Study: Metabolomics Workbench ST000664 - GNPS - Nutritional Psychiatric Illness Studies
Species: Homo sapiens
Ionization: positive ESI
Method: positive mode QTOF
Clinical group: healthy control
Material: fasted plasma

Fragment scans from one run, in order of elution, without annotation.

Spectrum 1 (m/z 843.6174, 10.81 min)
-----
116.968 : 4
184.083 : 1
195.037 : 100
587.535 : 1
785.576 : 7
785.671 : 1
843.614 : 15
-----

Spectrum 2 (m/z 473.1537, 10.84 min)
-----
116.968 : 12
134.979 : 5
152.991 : 2
195.036 : 65
237.083 : 100
279.091 : 6
-----

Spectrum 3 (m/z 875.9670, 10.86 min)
-----
263.237 : 2
265.251 : 2
575.502 : 45
576.504 : 85
577.517 : 56
578.520 : 81
601.517 : 39
602.520 : 100
603.534 : 14
604.536 : 9
857.744 : 3
858.762 : 17
858.860 : 3
-----

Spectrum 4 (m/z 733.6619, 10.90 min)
-----
59.063 : 26
184.074 : 7
204.182 : 2
369.338 : 2
369.359 : 3
412.409 : 2
674.567 : 5
716.546 : 1
733.657 : 100
-----

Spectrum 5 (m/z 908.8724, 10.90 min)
-----
59.063 : 8
265.255 : 4
575.499 : 4
577.517 : 19
578.522 : 29
579.522 : 30
580.540 : 3
581.536 : 5
603.531 : 21
604.539 : 13
605.543 : 52
606.544 : 60
607.553 : 90
608.560 : 100
609.566 : 65
610.570 : 3
631.559 : 13
633.572 : 11
634.581 : 24
635.586 : 31
891.825 : 5
-----

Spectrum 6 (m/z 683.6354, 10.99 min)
-----
59.063 : 43
195.036 : 3
207.033 : 2
237.090 : 6
341.022 : 6
355.062 : 7
369.350 : 3
384.315 : 4
429.068 : 2
429.092 : 3
586.454 : 4
623.306 : 1
666.475 : 9
683.643 : 100
-----

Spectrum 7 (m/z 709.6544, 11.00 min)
-----
59.064 : 44
177.110 : 1
237.077 : 1
649.584 : 1
692.508 : 2
700.934 : 2
709.662 : 100
-----

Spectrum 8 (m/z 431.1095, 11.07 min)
-----
116.968 : 15
134.978 : 3
152.987 : 1
195.036 : 68
237.083 : 100
431.108 : 10
-----

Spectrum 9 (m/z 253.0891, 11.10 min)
-----
59.063 : 41
88.938 : 3
114.952 : 2
116.968 : 74
134.977 : 6
152.991 : 3
195.036 : 100
253.088 : 11
-----

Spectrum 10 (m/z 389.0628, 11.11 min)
-----
116.968 : 27
134.978 : 4
152.988 : 2
195.036 : 100
329.009 : 2
371.054 : 19
389.066 : 6
-----

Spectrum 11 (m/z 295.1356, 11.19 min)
-----
59.062 : 1
114.952 : 2
116.969 : 54
134.979 : 6
152.990 : 2
195.036 : 100
237.084 : 91
295.137 : 4
-----

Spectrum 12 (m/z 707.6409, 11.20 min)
-----
59.064 : 32
195.033 : 4
630.536 : 1
672.548 : 2
707.647 : 100
-----
